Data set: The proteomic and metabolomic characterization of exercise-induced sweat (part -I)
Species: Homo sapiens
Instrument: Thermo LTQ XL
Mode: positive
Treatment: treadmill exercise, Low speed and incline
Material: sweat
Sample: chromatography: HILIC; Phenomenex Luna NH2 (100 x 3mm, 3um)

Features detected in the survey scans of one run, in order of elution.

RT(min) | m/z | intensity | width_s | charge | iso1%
16.57 | 83.060 | 1.0e5 | 3 | - | -
16.61 | 83.060 | 1.1e5 | 1 | - | -
16.65 | 86.096 | 1.2e5 | 4 | - | -
16.65 | 73.076 | 1.0e5 | 4 | - | -
16.68 | 186.889 | 1.1e5 | 1 | - | -
16.69 | 186.859 | 1.3e5 | 1 | - | -
16.78 | 87.091 | 1.2e5 | 1 | - | -
16.84 | 87.092 | 1.2e5 | 2 | - | -
16.87 | 73.076 | 9.5e4 | 4 | - | -
16.89 | 86.096 | 1.4e5 | 3 | - | -
16.91 | 409.148 | 1.2e5 | 2 | - | -
16.95 | 87.091 | 8.9e4 | 1 | - | -
16.96 | 83.060 | 8.6e4 | 2 | - | -
16.97 | 217.104 | 1.4e5 | 6 | - | -
17.00 | 87.091 | 1.1e5 | 1 | - | -
17.11 | 86.096 | 1.1e5 | 2 | - | -
17.15 | 83.060 | 1.3e5 | 3 | - | -
17.21 | 73.076 | 1.3e5 | 2 | - | -
17.21 | 87.091 | 1.1e5 | 2 | - | -
17.22 | 86.096 | 1.3e5 | 7 | - | -
17.24 | 186.855 | 1.2e5 | 2 | - | -
17.28 | 83.060 | 1.0e5 | 2 | - | -
17.33 | 124.087 | 1.2e5 | 10 | - | -
17.37 | 186.877 | 1.3e5 | 3 | - | -
17.37 | 87.092 | 1.1e5 | 1 | - | -
17.41 | 86.096 | 1.4e5 | 5 | - | -
17.48 | 87.091 | 1.4e5 | 4 | - | -
17.50 | 86.096 | 1.4e5 | 2 | - | -
17.52 | 70.065 | 1.1e5 | 4 | - | -
17.54 | 72.081 | 1.0e5 | 3 | - | -
17.56 | 73.076 | 8.7e4 | 1 | - | -
17.57 | 409.152 | 1.1e5 | 1 | - | -
17.58 | 124.087 | 1.3e5 | 2 | - | -
17.66 | 124.086 | 1.3e5 | 10 | - | -
17.71 | 86.096 | 1.1e5 | 1 | - | -
17.71 | 83.060 | 9.9e4 | 1 | - | -
17.76 | 74.060 | 1.4e5 | 7 | - | -
17.78 | 86.096 | 8.7e4 | 1 | - | -
17.84 | 73.076 | 1.0e5 | 3 | - | -
17.92 | 124.087 | 1.4e5 | 10 | - | -
17.94 | 86.096 | 1.1e5 | 4 | - | -
17.97 | 87.091 | 1.0e5 | 2 | - | -
17.98 | 90.091 | 7.6e4 | 4 | - | -
17.99 | 217.105 | 1.4e5 | 10 | - | -
18.02 | 86.096 | 1.4e5 | 2 | - | -
18.02 | 124.087 | 1.2e5 | 3 | - | -
18.08 | 72.080 | 9.4e4 | 2 | - | -
18.09 | 83.060 | 8.9e4 | 2 | - | -
18.11 | 70.065 | 8.5e4 | 1 | - | -
18.11 | 87.091 | 1.0e5 | 2 | - | -
18.15 | 124.086 | 9.9e4 | 2 | - | -
18.18 | 87.091 | 1.2e5 | 2 | - | -
18.18 | 75.100 | 8.1e4 | 1 | - | -
18.18 | 217.104 | 1.3e5 | 4 | - | -
18.19 | 86.096 | 1.0e5 | 7 | - | -
18.21 | 124.087 | 1.1e5 | 2 | - | -
18.26 | 124.086 | 1.2e5 | 2 | - | -
18.27 | 87.091 | 1.2e5 | 3 | - | -
18.31 | 83.060 | 9.1e4 | 2 | - | -
18.32 | 86.096 | 1.3e5 | 4 | - | -
18.34 | 195.123 | 1.2e5 | 4 | - | -
18.42 | 409.149 | 9.8e4 | 1 | - | -
18.44 | 72.081 | 8.3e4 | 1 | - | -
18.45 | 186.882 | 1.3e5 | 1 | - | -
18.46 | 73.076 | 9.3e4 | 2 | - | -
18.47 | 217.104 | 1.4e5 | 4 | - | -
18.48 | 87.091 | 1.1e5 | 3 | - | -
18.48 | 86.096 | 1.1e5 | 3 | - | -
18.52 | 87.091 | 1.0e5 | 1 | - | -
18.58 | 86.096 | 1.2e5 | 3 | - | -
18.59 | 87.092 | 1.1e5 | 3 | - | -
18.61 | 86.096 | 1.0e5 | 2 | - | -
18.65 | 217.104 | 1.3e5 | 2 | - | -
18.68 | 90.055 | 1.2e5 | 3 | - | -
18.70 | 124.087 | 1.3e5 | 8 | - | -
18.72 | 195.122 | 1.4e5 | 6 | - | -
18.72 | 90.055 | 1.1e5 | 2 | - | -
18.72 | 73.076 | 9.6e4 | 1 | - | -
18.74 | 86.096 | 1.1e5 | 4 | - | -
18.78 | 83.060 | 1.0e5 | 3 | - | -
18.80 | 73.076 | 8.4e4 | 1 | - | -
18.83 | 87.092 | 8.0e4 | 1 | - | -
18.86 | 83.060 | 9.6e4 | 1 | - | -
18.87 | 86.096 | 1.0e5 | 2 | - | -
18.94 | 87.091 | 1.1e5 | 6 | - | -
18.95 | 72.081 | 8.6e4 | 1 | - | -
19.02 | 217.104 | 1.4e5 | 4 | - | -
19.02 | 124.087 | 1.2e5 | 6 | - | -
19.07 | 83.060 | 9.9e4 | 1 | - | -
19.07 | 72.080 | 8.2e4 | 1 | - | -
19.09 | 73.076 | 9.0e4 | 2 | - | -
19.11 | 186.896 | 1.3e5 | 1 | - | -
19.12 | 124.087 | 1.4e5 | 5 | - | -
19.12 | 409.155 | 9.0e4 | 1 | - | -
19.15 | 86.096 | 1.1e5 | 3 | - | -
19.19 | 87.091 | 1.1e5 | 1 | - | -
19.22 | 186.879 | 1.4e5 | 2 | - | -
19.23 | 72.081 | 8.1e4 | 1 | - | -
19.24 | 86.096 | 1.3e5 | 2 | - | -
19.26 | 124.086 | 1.3e5 | 1 | - | -
19.27 | 186.886 | 1.3e5 | 2 | - | -
19.28 | 72.080 | 8.1e4 | 2 | - | -
19.29 | 87.091 | 8.5e4 | 2 | - | -
19.33 | 87.091 | 1.3e5 | 4 | - | -
19.34 | 86.096 | 1.2e5 | 2 | - | -
19.37 | 124.087 | 1.2e5 | 8 | - | -
19.38 | 73.076 | 1.2e5 | 6 | - | -
19.41 | 90.055 | 1.4e5 | 9 | - | -
19.44 | 87.091 | 1.2e5 | 2 | - | -
19.49 | 86.096 | 1.2e5 | 8 | - | -
19.49 | 73.076 | 1.0e5 | 3 | - | -
19.55 | 124.086 | 1.3e5 | 3 | - | -
19.61 | 86.096 | 8.9e4 | 1 | - | -
19.62 | 87.091 | 1.4e5 | 5 | - | -
19.66 | 217.104 | 1.4e5 | 2 | - | -
19.73 | 124.087 | 1.3e5 | 8 | - | -
19.75 | 86.096 | 1.1e5 | 4 | - | -
19.81 | 87.091 | 1.2e5 | 5 | - | -
19.86 | 86.096 | 1.1e5 | 4 | - | -
19.91 | 186.883 | 1.3e5 | 2 | - | -
19.91 | 87.091 | 1.3e5 | 4 | - | -
19.92 | 72.081 | 1.1e5 | 3 | - | -
19.94 | 86.096 | 1.1e5 | 3 | - | -
19.98 | 90.055 | 1.4e5 | 4 | - | -
19.99 | 86.096 | 8.7e4 | 1 | - | -
20.03 | 87.091 | 1.2e5 | 6 | - | -
20.05 | 73.076 | 1.2e5 | 1 | - | -
20.07 | 86.096 | 1.1e5 | 3 | - | -
20.13 | 87.092 | 1.2e5 | 1 | - | -
20.15 | 90.055 | 1.4e5 | 6 | - | -
20.16 | 217.104 | 1.2e5 | 5 | - | -
20.18 | 87.092 | 1.2e5 | 1 | - | -
20.19 | 186.880 | 1.2e5 | 2 | - | -
20.23 | 186.857 | 1.3e5 | 2 | - | -
20.28 | 72.080 | 1.0e5 | 3 | - | -
20.28 | 87.091 | 1.2e5 | 4 | - | -
20.30 | 186.889 | 1.4e5 | 2 | - | -
20.30 | 217.105 | 1.1e5 | 1 | - | -
20.32 | 124.086 | 1.3e5 | 1 | - | -
20.32 | 217.104 | 1.4e5 | 1 | - | -
20.32 | 86.096 | 1.0e5 | 2 | - | -
20.32 | 90.091 | 9.0e4 | 1 | - | -
20.36 | 124.086 | 1.2e5 | 2 | - | -
20.41 | 186.869 | 1.4e5 | 3 | - | -
20.44 | 124.087 | 1.4e5 | 8 | - | -
20.49 | 87.092 | 1.2e5 | 5 | - | -
20.50 | 90.055 | 1.4e5 | 5 | - | -
20.56 | 186.866 | 1.4e5 | 1 | - | -
20.56 | 87.091 | 1.1e5 | 2 | - | -
20.58 | 73.076 | 8.8e4 | 1 | - | -
20.64 | 83.060 | 1.1e5 | 1 | - | -
20.66 | 217.104 | 1.4e5 | 2 | - | -
20.72 | 86.096 | 1.2e5 | 5 | - | -
20.76 | 72.080 | 1.2e5 | 1 | - | -
20.78 | 73.076 | 1.3e5 | 5 | - | -
20.81 | 87.091 | 1.1e5 | 7 | - | -
20.83 | 72.081 | 8.6e4 | 1 | - | -
20.85 | 195.122 | 1.4e5 | 10 | - | -
20.87 | 86.096 | 9.4e4 | 1 | - | -
20.87 | 217.105 | 1.4e5 | 2 | - | -
20.89 | 186.892 | 1.1e5 | 1 | - | -
20.92 | 86.097 | 9.1e4 | 2 | - | -
20.94 | 83.060 | 1.1e5 | 1 | - | -
20.95 | 73.076 | 1.2e5 | 2 | - | -
20.97 | 87.091 | 1.2e5 | 3 | - | -
20.98 | 186.897 | 1.4e5 | 1 | - | -
21.04 | 73.076 | 1.4e5 | 3 | - | -
21.07 | 409.153 | 1.1e5 | 2 | - | -
21.09 | 87.091 | 1.1e5 | 4 | - | -
21.11 | 124.087 | 1.2e5 | 1 | - | -
21.12 | 86.096 | 1.3e5 | 2 | - | -
21.15 | 186.860 | 1.3e5 | 2 | - | -
21.15 | 124.087 | 1.4e5 | 5 | - | -
21.16 | 87.091 | 1.2e5 | 4 | - | -
21.23 | 90.055 | 1.3e5 | 3 | - | -
21.24 | 195.122 | 1.3e5 | 4 | - | -
21.24 | 186.863 | 1.3e5 | 2 | - | -
21.26 | 86.096 | 7.6e4 | 2 | - | -
21.31 | 90.055 | 1.3e5 | 2 | - | -
21.32 | 124.087 | 1.2e5 | 3 | - | -
21.33 | 87.091 | 1.3e5 | 8 | - | -
21.34 | 73.076 | 1.0e5 | 1 | - | -
21.36 | 124.087 | 1.2e5 | 5 | - | -
21.36 | 83.060 | 1.2e5 | 3 | - | -
21.42 | 87.092 | 1.3e5 | 3 | - | -
21.45 | 72.080 | 8.8e4 | 1 | - | -
